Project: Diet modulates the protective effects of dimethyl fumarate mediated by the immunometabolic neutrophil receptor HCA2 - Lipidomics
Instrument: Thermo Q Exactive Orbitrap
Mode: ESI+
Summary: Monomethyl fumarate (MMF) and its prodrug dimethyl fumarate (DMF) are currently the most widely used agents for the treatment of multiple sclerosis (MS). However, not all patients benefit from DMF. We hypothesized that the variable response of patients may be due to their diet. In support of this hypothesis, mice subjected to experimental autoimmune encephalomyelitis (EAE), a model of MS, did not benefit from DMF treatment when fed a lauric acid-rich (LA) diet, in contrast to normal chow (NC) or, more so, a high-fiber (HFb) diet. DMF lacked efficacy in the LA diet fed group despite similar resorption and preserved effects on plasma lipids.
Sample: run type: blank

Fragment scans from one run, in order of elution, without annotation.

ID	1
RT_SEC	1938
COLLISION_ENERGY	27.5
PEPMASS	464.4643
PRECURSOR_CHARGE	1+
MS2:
1) m/z 70.1014, i 46
2) m/z 91.9522, i 142
3) m/z 109.0320, i 59
4) m/z 110.8811, i 50
5) m/z 125.0085, i 44
6) m/z 131.9254, i 54
7) m/z 294.8428, i 62
8) m/z 333.9285, i 57
9) m/z 464.4658, i 999

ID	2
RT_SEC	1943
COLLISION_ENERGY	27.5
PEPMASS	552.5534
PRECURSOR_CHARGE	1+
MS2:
1) m/z 91.9495, i 42
2) m/z 96.0689, i 19
3) m/z 492.4972, i 999
4) m/z 492.5699, i 50

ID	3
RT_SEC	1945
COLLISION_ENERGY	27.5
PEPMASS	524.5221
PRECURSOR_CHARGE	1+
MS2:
1) m/z 91.9506, i 31
2) m/z 148.9844, i 18
3) m/z 204.0984, i 16
4) m/z 252.1776, i 20
5) m/z 423.8503, i 29
6) m/z 426.8479, i 21
7) m/z 464.4661, i 999

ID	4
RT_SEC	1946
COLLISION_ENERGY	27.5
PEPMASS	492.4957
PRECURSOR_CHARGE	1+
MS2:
1) m/z 91.9489, i 111
2) m/z 91.9541, i 91
3) m/z 157.8856, i 52
4) m/z 188.2329, i 56
5) m/z 368.8398, i 57
6) m/z 408.0533, i 64
7) m/z 446.9008, i 55
8) m/z 492.4971, i 999

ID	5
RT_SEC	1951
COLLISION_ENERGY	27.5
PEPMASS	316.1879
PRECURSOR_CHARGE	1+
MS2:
1) m/z 63.9106, i 27
2) m/z 91.9518, i 47
3) m/z 142.8342, i 31
4) m/z 239.9385, i 32
5) m/z 256.2654, i 52
6) m/z 316.1898, i 999

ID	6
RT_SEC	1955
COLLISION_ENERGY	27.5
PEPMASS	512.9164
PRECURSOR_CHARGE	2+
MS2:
1) m/z 89.5700, i 410
2) m/z 91.9487, i 732
3) m/z 91.9538, i 999
4) m/z 115.0651, i 435
5) m/z 172.9799, i 488
6) m/z 257.4492, i 480
7) m/z 268.8846, i 488
8) m/z 318.2258, i 482
9) m/z 666.6989, i 458
10) m/z 914.5981, i 603
11) m/z 934.1879, i 577

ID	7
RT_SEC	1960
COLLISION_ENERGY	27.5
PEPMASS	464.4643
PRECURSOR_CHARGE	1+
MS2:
1) m/z 91.9508, i 83
2) m/z 113.8740, i 38
3) m/z 136.1268, i 36
4) m/z 161.1095, i 36
5) m/z 299.9235, i 42
6) m/z 464.4662, i 999

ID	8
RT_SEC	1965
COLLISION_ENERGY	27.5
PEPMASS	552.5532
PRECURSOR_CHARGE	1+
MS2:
1) m/z 91.9518, i 62
2) m/z 190.8560, i 21
3) m/z 352.1903, i 23
4) m/z 376.4613, i 23
5) m/z 393.0592, i 21
6) m/z 479.7202, i 20
7) m/z 492.4977, i 999
8) m/z 492.5701, i 47
9) m/z 519.6258, i 22

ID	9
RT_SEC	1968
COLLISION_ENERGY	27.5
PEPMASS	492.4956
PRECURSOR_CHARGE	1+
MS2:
1) m/z 89.9857, i 55
2) m/z 91.9496, i 170
3) m/z 91.9549, i 71
4) m/z 110.8769, i 57
5) m/z 287.8912, i 63
6) m/z 339.1664, i 59
7) m/z 355.9558, i 80
8) m/z 391.8192, i 79
9) m/z 459.9886, i 60
10) m/z 492.4973, i 999

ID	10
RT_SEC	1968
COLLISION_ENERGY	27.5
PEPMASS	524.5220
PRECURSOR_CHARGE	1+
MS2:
1) m/z 91.9497, i 39
2) m/z 91.9548, i 30
3) m/z 108.9078, i 17
4) m/z 114.9422, i 16
5) m/z 152.9449, i 18
6) m/z 464.4658, i 999
7) m/z 479.4587, i 24
8) m/z 519.4897, i 19

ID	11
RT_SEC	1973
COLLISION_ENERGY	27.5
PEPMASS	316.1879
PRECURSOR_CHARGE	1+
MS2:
1) m/z 60.9531, i 26
2) m/z 91.9480, i 35
3) m/z 91.9532, i 46
4) m/z 239.1795, i 30
5) m/z 244.1443, i 38
6) m/z 260.1253, i 38
7) m/z 316.1893, i 999

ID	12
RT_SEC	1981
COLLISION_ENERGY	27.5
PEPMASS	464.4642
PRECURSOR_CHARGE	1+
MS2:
1) m/z 51.0441, i 33
2) m/z 91.9492, i 63
3) m/z 210.2175, i 39
4) m/z 256.8164, i 40
5) m/z 384.1356, i 43
6) m/z 464.4659, i 999

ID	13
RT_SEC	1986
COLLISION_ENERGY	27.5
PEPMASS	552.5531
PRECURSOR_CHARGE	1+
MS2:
1) m/z 91.9525, i 46
2) m/z 121.0964, i 20
3) m/z 279.8034, i 18
4) m/z 307.1136, i 19
5) m/z 336.3604, i 23
6) m/z 382.8832, i 18
7) m/z 492.4971, i 999
8) m/z 526.9028, i 19
9) m/z 549.7367, i 21

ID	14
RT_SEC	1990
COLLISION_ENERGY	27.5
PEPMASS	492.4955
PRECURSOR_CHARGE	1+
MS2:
1) m/z 91.9495, i 120
2) m/z 150.0131, i 51
3) m/z 159.8614, i 44
4) m/z 321.7954, i 60
5) m/z 492.4974, i 999

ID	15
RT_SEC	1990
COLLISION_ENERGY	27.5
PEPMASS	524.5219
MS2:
1) m/z 91.9483, i 18
2) m/z 91.9532, i 43
3) m/z 279.9059, i 23
4) m/z 328.7571, i 21
5) m/z 367.0605, i 20
6) m/z 405.8351, i 24
7) m/z 423.8486, i 24
8) m/z 464.4662, i 999
9) m/z 484.1447, i 19
10) m/z 524.5276, i 22

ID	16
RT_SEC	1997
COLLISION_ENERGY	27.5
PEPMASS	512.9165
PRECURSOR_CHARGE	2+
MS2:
1) m/z 76.7213, i 480
2) m/z 91.9497, i 999
3) m/z 91.9545, i 575
4) m/z 104.0865, i 565
5) m/z 107.8608, i 498
6) m/z 180.4879, i 580
7) m/z 194.6696, i 633
8) m/z 226.9534, i 730
9) m/z 467.6095, i 588
10) m/z 479.4928, i 550
11) m/z 658.0433, i 643
12) m/z 886.7271, i 874

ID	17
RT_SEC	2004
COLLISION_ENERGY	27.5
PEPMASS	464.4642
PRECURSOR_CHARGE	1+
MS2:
1) m/z 87.0720, i 37
2) m/z 91.9527, i 79
3) m/z 154.8151, i 33
4) m/z 283.8025, i 47
5) m/z 408.9854, i 38
6) m/z 464.4657, i 999

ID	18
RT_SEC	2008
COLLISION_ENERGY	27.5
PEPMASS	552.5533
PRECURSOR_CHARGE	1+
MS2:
1) m/z 83.0685, i 18
2) m/z 91.9519, i 60
3) m/z 96.0294, i 20
4) m/z 122.0674, i 20
5) m/z 131.1242, i 19
6) m/z 492.4978, i 999
7) m/z 492.5586, i 15

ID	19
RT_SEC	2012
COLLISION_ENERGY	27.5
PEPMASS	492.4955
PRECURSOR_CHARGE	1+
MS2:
1) m/z 54.9458, i 65
2) m/z 91.9517, i 145
3) m/z 275.1172, i 64
4) m/z 408.0760, i 65
5) m/z 418.0130, i 60
6) m/z 492.4969, i 999

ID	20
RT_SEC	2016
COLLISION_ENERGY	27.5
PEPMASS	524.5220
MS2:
1) m/z 91.9523, i 53
2) m/z 141.1215, i 16
3) m/z 248.9771, i 19
4) m/z 405.8390, i 22
5) m/z 464.4662, i 999

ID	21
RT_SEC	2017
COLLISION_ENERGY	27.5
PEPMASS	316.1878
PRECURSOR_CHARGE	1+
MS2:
1) m/z 91.9524, i 52
2) m/z 104.8535, i 27
3) m/z 256.2641, i 32
4) m/z 260.1271, i 40
5) m/z 277.2003, i 31
6) m/z 316.1894, i 999

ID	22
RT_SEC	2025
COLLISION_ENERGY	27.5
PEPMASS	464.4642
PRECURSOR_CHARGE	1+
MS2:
1) m/z 82.0693, i 40
2) m/z 91.9516, i 107
3) m/z 164.1509, i 42
4) m/z 300.9545, i 47
5) m/z 378.6980, i 44
6) m/z 464.4661, i 999

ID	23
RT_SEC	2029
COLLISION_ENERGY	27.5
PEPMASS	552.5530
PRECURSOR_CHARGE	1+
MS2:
1) m/z 57.9176, i 15
2) m/z 58.0374, i 13
3) m/z 91.9525, i 47
4) m/z 92.0528, i 21
5) m/z 126.0357, i 16
6) m/z 130.9162, i 16
7) m/z 181.0812, i 16
8) m/z 233.7874, i 17
9) m/z 338.6828, i 21
10) m/z 353.2794, i 16
11) m/z 433.7572, i 17
12) m/z 492.4973, i 999
13) m/z 492.5565, i 16
14) m/z 552.5556, i 27

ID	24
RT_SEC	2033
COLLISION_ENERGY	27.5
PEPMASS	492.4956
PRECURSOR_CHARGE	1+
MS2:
1) m/z 91.9518, i 160
2) m/z 165.8007, i 55
3) m/z 203.9516, i 56
4) m/z 214.9717, i 57
5) m/z 434.4005, i 54
6) m/z 492.4974, i 999

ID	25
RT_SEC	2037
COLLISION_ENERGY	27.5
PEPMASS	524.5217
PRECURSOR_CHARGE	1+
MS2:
1) m/z 88.9936, i 18
2) m/z 91.9507, i 46
3) m/z 109.1250, i 19
4) m/z 246.9194, i 17
5) m/z 416.9781, i 18
6) m/z 453.4312, i 19
7) m/z 453.8940, i 20
8) m/z 464.4662, i 999

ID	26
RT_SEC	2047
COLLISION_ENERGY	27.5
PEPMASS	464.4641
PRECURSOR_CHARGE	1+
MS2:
1) m/z 91.9531, i 97
2) m/z 196.9751, i 39
3) m/z 200.9109, i 37
4) m/z 242.7371, i 41
5) m/z 464.4660, i 999

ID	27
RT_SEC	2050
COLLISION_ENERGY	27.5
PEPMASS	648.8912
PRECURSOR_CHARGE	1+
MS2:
1) m/z 69.5084, i 837
2) m/z 70.4648, i 816
3) m/z 85.8422, i 793
4) m/z 91.9531, i 999
5) m/z 108.4819, i 814
6) m/z 147.6957, i 774
7) m/z 150.6924, i 983
8) m/z 237.3738, i 955
9) m/z 267.1437, i 856

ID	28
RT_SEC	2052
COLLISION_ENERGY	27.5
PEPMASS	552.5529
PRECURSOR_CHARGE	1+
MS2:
1) m/z 91.9526, i 40
2) m/z 325.3763, i 18
3) m/z 390.2809, i 19
4) m/z 492.4977, i 999
5) m/z 492.5570, i 14
6) m/z 526.2284, i 21

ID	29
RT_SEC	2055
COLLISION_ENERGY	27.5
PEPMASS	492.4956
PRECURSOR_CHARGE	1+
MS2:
1) m/z 85.8655, i 54
2) m/z 91.9500, i 128
3) m/z 91.9549, i 53
4) m/z 145.9142, i 58
5) m/z 202.9897, i 70
6) m/z 316.8712, i 67
7) m/z 316.9607, i 73
8) m/z 416.4678, i 59
9) m/z 492.4971, i 999

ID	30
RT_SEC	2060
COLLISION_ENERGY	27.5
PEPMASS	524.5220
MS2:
1) m/z 91.9507, i 47
2) m/z 195.1288, i 18
3) m/z 284.9377, i 17
4) m/z 405.8429, i 20
5) m/z 464.4664, i 999
6) m/z 464.5214, i 12
